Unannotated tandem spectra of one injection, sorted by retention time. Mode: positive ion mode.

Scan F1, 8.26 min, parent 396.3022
{"masses": [81.0678,89.0548,93.0678,95.0813,107.0866,121.0992,125.0547,137.0600,147.1206,158.1076,161.0550,163.1132,163.1440,164.0717,175.0679,175.1397,177.0904,178.1620,189.0898,191.1091,192.1852,207.1354,230.1255,247.2376,259.1680,260.1652,261.2440,265.2578,272.1742,298.1912,322.3453,367.2968,394.2820,394.3340,394.3965,396.3008], "heights": [77,73,137,130,114,118,64,102,68,109,61,98,114,82,91,84,155,71,112,100,100,66,57,73,87,121,57,89,107,64,57,61,112,153,84,1000]}

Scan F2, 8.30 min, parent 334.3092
{"masses": [97.0628,98.0574,110.0620,124.0575,152.1099,182.8751,184.0764,200.8607,214.0283,227.2019,263.2376,268.2788,313.8505,334.3120], "heights": [57,65,50,95,47,62,52,52,75,109,47,82,75,1000]}

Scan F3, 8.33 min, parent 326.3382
{"masses": [106.9225,117.0139,131.0878,143.0792,145.0506,157.1013,159.1182,160.1178,160.8403,167.1816,170.1067,186.2201,187.1551,189.2436,199.1520,201.1723,215.1738,216.1779,217.1915,243.2254,255.2109,263.3230,282.2855,284.2658,284.2921,285.2495,285.3080,307.3287,309.1929,324.2650,324.3102], "heights": [348,153,153,644,254,186,246,178,246,297,203,305,153,136,203,203,136,288,178,466,178,195,161,356,1000,186,314,136,212,186,288]}

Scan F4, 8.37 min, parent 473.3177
{"masses": [173.0350,249.0652,250.0659,291.3000,305.1291,306.1333,361.1917,362.1931,411.3479,417.2538,418.2579,419.2569,470.3541,471.3353,473.3169], "heights": [37,403,52,35,380,67,876,235,29,671,180,27,56,32,1000]}

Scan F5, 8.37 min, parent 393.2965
{"masses": [81.0685,83.0829,97.0984,109.0999,110.1044,121.0364,123.1137,141.0773,149.0204,150.0248,151.0298,155.0826,161.1304,167.0304,169.0473,173.0972,184.1146,201.1628,207.1129,208.1108,217.1990,267.2631,281.1749,282.1700,283.1991,301.2900,303.1752,344.3454,347.1544,361.2878,362.9554,374.3059,375.2891,377.3275,391.3022,393.2972], "heights": [12,15,14,262,21,13,14,18,235,23,13,12,11,58,12,37,14,21,20,13,31,23,21,13,12,16,12,14,12,13,13,12,13,29,82,1000]}

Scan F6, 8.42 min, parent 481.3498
{"masses": [81.0721,95.0825,109.0973,117.0828,139.1546,151.0758,151.0985,165.0683,165.0882,171.0258,178.1632,184.1074,199.1655,201.1648,205.1205,205.1919,207.1465,230.0917,232.1768,233.1526,283.2603,298.2336,314.9867,329.1469,333.1326,337.3037,343.3398,365.3148,413.2907,420.3811,425.3042,437.3250,473.3916,478.3817,479.3688,481.3498], "heights": [40,28,30,53,29,41,46,31,28,36,25,25,40,24,31,28,52,24,44,27,24,33,31,27,24,27,25,25,31,28,30,28,36,47,82,1000]}

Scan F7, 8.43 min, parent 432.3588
{"masses": [98.9818,111.1119,135.0805,137.1293,149.0915,150.0674,151.0730,152.0794,164.0810,164.1133,165.0903,166.0942,173.0938,176.0822,189.0880,191.1036,192.1075,203.1014,207.2182,283.2561,399.3361,414.3412,429.3667,430.3367,430.3790,432.3557], "heights": [122,45,81,37,32,32,226,112,439,37,192,89,70,38,167,1000,140,48,32,39,32,54,42,35,65,791]}

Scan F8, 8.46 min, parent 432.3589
{"masses": [95.0857,98.9818,151.0729,152.0823,163.1110,164.0823,165.0866,189.0884,190.0947,191.1053,192.1071,203.1066,414.3426,415.3629,430.3742,432.3589], "heights": [41,131,107,105,48,314,75,100,34,1000,79,35,90,35,65,882]}

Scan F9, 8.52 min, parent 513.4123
{"masses": [511.3594,513.4121], "heights": [320,1000]}

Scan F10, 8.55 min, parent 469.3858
{"masses": [467.3340,469.3858], "heights": [425,1000]}

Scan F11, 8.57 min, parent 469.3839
{"masses": [87.0408,95.0839,109.0965,123.1105,124.1226,153.1264,163.0710,185.1364,215.1752,231.1732,265.1046,329.3130,355.2570,399.1761,423.6809,466.3193,466.5317,467.1118,467.3356,467.5373,469.3860], "heights": [8,11,7,9,8,8,9,13,7,7,7,7,7,15,15,17,27,7,213,35,1000]}

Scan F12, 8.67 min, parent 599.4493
{"masses": [597.4343,599.4482], "heights": [1000,550]}

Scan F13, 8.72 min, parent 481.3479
{"masses": [81.0691,109.0994,109.8951,123.1147,125.0898,149.1329,159.1138,173.0917,183.1722,206.1142,219.1030,227.1939,240.2631,260.1092,284.2592,297.1981,303.2343,311.0237,311.2904,313.3011,328.2630,329.2656,381.2229,385.1821,421.7867,427.3674,437.4006,443.3483,464.2871,474.4814,476.9948,478.3423,479.2466,481.3494], "heights": [21,42,15,25,25,20,17,19,22,25,25,16,18,20,15,27,15,29,19,25,41,25,19,18,21,29,17,20,17,21,17,17,19,1000]}

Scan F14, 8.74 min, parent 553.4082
{"masses": [76.0367,83.0838,95.0808,109.0986,115.0788,123.1144,136.1188,169.1041,175.1343,177.1154,199.1488,227.1988,233.1679,244.0899,279.2336,280.2600,282.2760,283.2781,296.2531,311.2395,311.2947,312.3071,327.9449,373.3574,379.2418,381.0896,381.2538,406.0109,455.1290,478.3596,490.4077,550.4733,550.6198,551.3672,551.4199,553.4071], "heights": [7,8,8,23,9,8,7,9,14,7,9,11,18,7,10,13,9,7,7,11,25,8,7,8,8,10,7,10,7,7,10,7,10,14,13,1000]}

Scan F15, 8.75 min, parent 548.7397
{"masses": [95.0807,101.0951,105.0676,108.0857,116.0729,117.0892,153.1291,155.0820,156.0791,165.0894,171.1356,175.1302,183.1814,199.1667,200.1695,217.1894,227.1991,228.2037,233.1751,255.1814,275.2083,280.2632,291.2281,294.2144,298.2813,299.0544,311.2932,312.2976,313.2803,323.2543,337.2095,407.3000,413.4167,531.4244,546.4291,546.4733], "heights": [92,130,59,51,47,749,44,56,46,120,59,497,46,881,208,44,1000,90,203,44,51,46,44,59,44,46,119,44,90,47,56,64,47,63,68,54]}

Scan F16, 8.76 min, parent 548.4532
{"masses": [108.0847,117.0882,118.0898,121.0988,146.1092,165.0870,171.1335,175.1293,199.1674,200.1692,227.1984,228.2025,233.1678,311.2937,509.2096,545.3748,548.4535], "heights": [61,257,43,41,113,73,41,330,998,102,1000,165,53,52,31,54,164]}

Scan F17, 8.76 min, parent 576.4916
{"masses": [81.0704,119.0831,125.0915,129.0669,158.9753,159.0975,171.1331,173.1166,199.1691,227.1995,263.2267,265.2081,275.0352,277.0338,279.2278,280.2318,283.2650,284.2686,304.2590,305.2434,334.2425,403.3546,405.3723,419.4073,425.3413,435.3435,449.3754,477.4013,541.4602,557.4535,558.4590,559.4703,560.4692,561.4676,561.5111,573.4775], "heights": [111,162,113,106,402,109,134,113,253,147,104,123,321,162,196,98,328,91,147,130,96,94,128,115,106,311,115,185,164,181,106,1000,417,174,268,106]}

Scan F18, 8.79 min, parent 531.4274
{"masses": [123.1113,135.1119,144.1023,171.1361,172.1401,199.1661,200.1738,227.1995,228.2025,255.2313,256.2322,283.2646], "heights": [32,34,34,880,59,549,69,594,61,1000,166,31]}

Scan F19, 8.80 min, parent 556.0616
{"masses": [117.0888,175.1283,186.1201,553.4069,554.4102], "heights": [57,31,37,1000,407]}

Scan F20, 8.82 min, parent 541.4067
{"masses": [97.1012,111.1196,112.1192,117.0896,142.0239,144.1125,160.0795,165.0865,220.8291,233.1708,246.1423,249.2231,275.1180,277.9290,281.2913,282.2776,283.2811,295.2235,299.0566,314.2580,327.2136,329.1606,359.3645,363.0512,421.3850,429.3700,446.3997,468.7831,483.4431,522.4046,522.5413,525.3569,526.4827,538.5186,539.4235,541.4116], "heights": [40,45,40,27,74,23,21,101,26,28,23,23,25,26,26,52,92,26,31,27,28,40,27,21,34,25,28,44,27,32,21,26,39,43,66,1000]}

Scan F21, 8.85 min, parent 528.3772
{"masses": [81.0683,86.1031,88.0361,97.0959,133.0807,146.0635,147.0770,149.0941,153.1603,164.0765,165.0887,189.0889,193.1989,205.1202,220.1385,227.1960,253.2439,255.2288,256.8403,265.1038,279.1218,327.2028,345.3605,346.3484,349.3299,395.3169,408.3676,428.3626,429.3634,509.4077,510.4451,511.4069,512.4962,525.2925,525.4161,526.4617], "heights": [71,79,62,64,62,79,64,71,94,101,493,126,79,187,71,94,79,64,96,372,76,71,84,79,69,64,64,1000,313,64,76,69,62,96,74,89]}

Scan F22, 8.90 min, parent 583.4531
{"masses": [98.0991,98.9816,113.1291,117.0893,119.0893,121.0969,125.1268,175.1268,203.1816,244.1666,257.1198,264.2612,280.2795,283.2635,294.2458,303.2314,309.0993,403.3958,407.3430,412.3608,415.3345,427.1904,427.2988,429.2648,466.3978,476.4244,526.4771,527.4668,529.5069,546.5121,562.5178,563.4945,574.8817,580.8532,581.4318,583.4541], "heights": [128,95,120,230,99,95,102,95,106,117,150,113,95,153,106,95,120,197,95,117,95,102,102,113,113,95,164,131,168,197,109,292,95,95,303,1000]}

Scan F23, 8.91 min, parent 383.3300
{"masses": [81.0689,83.0811,94.0724,97.0619,97.1006,98.0679,109.0635,111.0734,111.1140,117.0478,121.0676,123.0786,149.1302,159.1211,171.0872,173.1355,176.1459,183.1166,190.1621,191.1418,197.1350,220.1271,236.2421,245.1881,245.2210,257.2211,297.2078,299.2252,302.2536,302.2882,313.2402,321.3147,327.2676,366.6527,381.3024,383.3316], "heights": [90,55,110,61,78,90,159,72,64,52,113,72,90,67,49,55,104,99,58,84,52,67,84,52,52,58,78,78,64,55,67,78,93,58,81,1000]}

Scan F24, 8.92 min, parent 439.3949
{"masses": [85.1014,98.9823,99.0040,116.9918,121.0977,123.1127,131.0840,133.1012,135.1152,149.1325,161.1294,163.1494,177.1636,183.1117,187.1426,201.1550,203.1789,205.1940,217.1943,219.1781,219.2095,231.2093,234.2098,243.1310,247.2397,267.2093,268.1751,329.2860,337.2592,338.2820,356.3061,369.3090,421.3787,437.2209,437.3028,439.3919], "heights": [37,1000,37,45,41,87,40,40,66,62,67,148,40,37,46,52,46,47,78,46,40,41,46,37,97,37,46,46,40,40,39,37,94,71,52,304]}

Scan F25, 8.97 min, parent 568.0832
{"masses": [99.0786,115.0728,117.0894,132.0745,146.1083,158.9732,163.0610,175.1310,178.0816,187.1441,195.1453,199.1296,233.1709,282.2306,282.2701,283.2772,299.2986,309.3152,310.3124,311.2653,311.2950,316.3156,327.3386,328.3411,347.2275,349.2515,365.1157,427.2915,519.5850,522.4340,547.5815,564.8897,565.5713,566.2552,566.4357,566.5629], "heights": [117,104,1000,68,149,55,73,465,85,66,53,73,318,60,62,75,64,60,275,53,94,60,92,79,66,58,53,55,60,55,68,79,132,62,147,70]}

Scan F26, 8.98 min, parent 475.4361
{"masses": [98.9826,116.9919,149.1277,155.1768,165.0824,169.1935,177.1149,221.1247,221.1453,251.0366,267.1689,297.3120,403.3710,419.2121,435.3637,436.3696,473.3352,473.4315], "heights": [1000,53,30,36,32,30,36,32,37,37,336,41,38,51,138,55,33,30]}

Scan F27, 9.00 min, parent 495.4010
{"masses": [85.0983,98.9828,107.0832,108.0766,111.1167,112.9168,157.1297,193.0942,193.1944,206.2029,216.1715,264.2679,267.1700,273.0858,310.0259,321.3326,327.1898,375.2989,408.1311,427.9743,434.3577,435.3611,436.3088,436.3506,436.7033,477.1589,478.4552,479.4644,480.2881,481.3572,487.3419,489.9152,493.1248,493.3855,493.5482,495.4030], "heights": [65,754,63,65,65,60,89,63,63,55,50,52,110,52,52,50,60,73,44,79,42,298,44,149,52,58,71,63,44,44,47,50,47,107,58,1000]}

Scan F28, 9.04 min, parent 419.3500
{"masses": [83.0837,85.1004,137.1202,141.0527,147.1152,153.0516,154.0584,173.1327,216.1690,279.1816,307.1198,343.1286,373.3777,417.2001,417.3601,419.3513], "heights": [33,39,27,170,31,841,111,26,35,37,39,34,26,28,50,1000]}

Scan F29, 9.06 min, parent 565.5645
{"masses": [85.0961,87.0438,108.0835,117.0658,132.0808,133.0736,137.1073,144.0806,157.0886,165.1222,175.1313,178.0869,188.1550,204.1449,227.2016,228.1861,233.1769,239.2467,270.2428,281.2949,282.2800,283.2781,299.3090,301.3039,309.2872,309.3253,310.3072,311.3144,327.3346,328.3477,445.4108,461.0157,562.4890,563.3832,563.5004,565.5692], "heights": [81,64,167,47,55,53,100,57,76,59,87,76,47,89,121,51,70,81,61,123,1000,97,252,64,51,231,651,189,295,110,78,74,62,102,131,932]}

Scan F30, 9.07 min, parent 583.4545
{"masses": [89.0568,95.0779,111.1131,121.1020,133.0865,135.1087,148.0870,173.1433,175.1310,227.1393,227.1958,237.1449,264.1139,280.2663,283.2849,309.2273,310.3074,321.2849,326.2702,327.3384,331.3460,411.3779,419.1223,526.3806,545.4857,546.5019,562.4880,563.4981,564.5525,566.4965,580.3898,580.5386,580.8952,581.4467,581.4913,583.4550], "heights": [13,10,12,23,14,12,12,13,19,11,17,14,11,34,12,12,12,21,14,12,11,11,12,12,20,23,28,12,12,12,32,21,12,16,17,1000]}

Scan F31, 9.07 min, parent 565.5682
{"masses": [81.0668,83.0835,89.0548,117.0878,126.0540,132.0830,133.1051,149.0958,156.0904,178.0837,195.1503,205.1931,227.1969,228.2023,281.3000,282.2783,283.2870,294.2585,299.2674,299.3036,309.3284,310.3117,311.2849,311.3165,312.3185,327.3380,328.3386,391.3609,446.3798,547.5346,549.5236,562.4870,563.1451,563.3734,563.4901,565.5669], "heights": [63,83,49,92,34,58,45,40,37,62,54,39,191,38,123,687,50,44,43,156,199,908,63,160,60,146,50,35,35,41,39,136,35,43,53,1000]}

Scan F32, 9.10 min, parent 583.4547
{"masses": [81.0658,87.0408,95.0857,98.9829,117.0890,135.1164,146.1105,159.0874,160.1129,175.1345,177.1091,195.2072,196.1064,199.1352,211.1091,227.1756,228.2021,267.2108,280.2621,283.1217,302.7040,311.2122,332.0835,363.3354,393.9951,400.2321,406.3888,409.3801,415.2662,488.4110,558.0216,563.2176,563.5139,581.3822,581.4269,583.4532], "heights": [33,17,22,17,31,25,19,19,17,23,44,17,18,23,17,21,22,17,19,23,19,20,17,17,25,18,22,24,18,17,27,31,23,26,25,1000]}

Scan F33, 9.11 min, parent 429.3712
{"masses": [95.0846,135.0795,149.0938,151.0724,163.1101,165.0888,166.0934,173.0929,175.1089,177.0881,179.1061,191.1024,201.1237,204.1085,205.1206,215.1444,219.1363,233.1465,303.2311,373.3149,411.3608,427.3420,429.3716], "heights": [15,14,52,16,72,410,51,14,18,69,14,57,21,13,74,13,23,29,17,14,20,14,1000]}

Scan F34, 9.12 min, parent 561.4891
{"masses": [79.0552,83.0841,95.0838,114.1544,123.1168,124.0853,132.0810,165.0860,173.1287,178.0871,209.1579,227.2013,275.1973,281.2951,282.2768,283.2812,293.2509,299.2593,299.3038,309.3194,310.3062,311.3053,321.2825,327.3365,336.3021,347.3543,432.3873,433.4275,435.3466,450.3781,502.4126,558.4817,558.8896,559.3763,559.4861,561.4894], "heights": [43,116,89,54,57,232,45,66,40,63,53,56,43,202,805,75,45,42,127,125,1000,106,56,269,71,40,53,53,40,49,42,52,46,138,57,814]}

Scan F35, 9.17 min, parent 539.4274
{"masses": [101.0671,123.1143,137.1256,142.0253,252.2656,254.2439,270.2769,272.2608,282.2771,283.2875,284.2969,288.2861,299.3044,506.4935,507.4933,524.5019,525.5021,537.5329,539.4282], "heights": [14,10,10,9,39,9,66,9,34,10,8,15,23,52,10,280,32,24,1000]}

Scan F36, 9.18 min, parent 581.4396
{"masses": [227.2000,279.2308,367.3551,581.4392], "heights": [5,6,7,1000]}

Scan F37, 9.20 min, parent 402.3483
{"masses": [95.0858,97.1024,107.0812,110.0632,111.0903,124.0442,124.1171,131.0885,136.0490,137.0060,137.0574,138.0649,139.0702,144.0550,145.0993,149.0516,149.0897,150.0662,161.0013,163.0725,164.0778,177.0894,178.0986,181.1004,191.0993,192.1159,206.1272,219.1326,262.1968,304.2380,312.3032,321.2506,359.2961,383.2577,400.3682,402.3490], "heights": [10,10,10,9,10,12,14,18,39,8,184,101,12,13,10,8,12,13,12,51,14,233,31,10,39,9,9,12,12,12,11,11,11,12,32,1000]}

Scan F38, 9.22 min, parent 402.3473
{"masses": [97.0941,121.0620,123.0452,124.0504,136.0490,136.0790,137.0578,138.0637,139.0691,149.0377,150.0541,150.0703,151.0696,162.1321,163.0779,163.1451,177.0887,192.1087,214.1622,223.1495,227.2040,250.0822,400.3572,400.3977,402.3468], "heights": [29,47,27,31,68,35,137,59,26,17,21,21,24,37,34,22,145,50,27,18,19,31,40,19,1000]}

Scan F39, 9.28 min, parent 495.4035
{"masses": [85.0987,98.9824,116.9835,117.0709,125.1281,165.0885,174.0806,187.0272,212.2419,229.1158,242.2447,245.1773,251.1394,252.0961,256.2311,267.1459,267.1716,286.2770,299.2058,353.8473,391.1892,435.2079,435.2814,435.3290,453.3329,457.3297,475.4059,492.3720,492.4375,493.3658,493.3942,493.5465,495.3997], "heights": [65,582,48,44,46,120,42,88,46,55,46,53,51,46,42,60,132,67,44,48,42,48,79,92,164,95,42,51,48,62,76,134,1000]}

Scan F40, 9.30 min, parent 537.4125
{"masses": [101.0662,133.0987,135.1132,148.1089,165.0903,166.1259,179.0441,181.1629,196.0794,227.1784,252.1999,255.2319,268.2535,273.1794,279.2292,282.2775,283.2884,285.0285,299.3002,307.1094,307.2112,311.2947,395.3965,412.3495,415.0229,497.3249,527.8054,533.9432,534.4382,535.4296,537.4131], "heights": [15,39,15,15,12,13,16,18,20,16,23,14,23,28,16,121,13,15,21,14,14,18,13,13,14,13,19,17,15,14,1000]}

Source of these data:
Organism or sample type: Homo sapiens
Acquired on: maXis
Study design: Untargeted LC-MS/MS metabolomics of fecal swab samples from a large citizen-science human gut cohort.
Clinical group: unhealthy (not otherwise specified)
Extract: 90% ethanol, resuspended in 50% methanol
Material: feces
Dataset: AmericanGut3K dataset
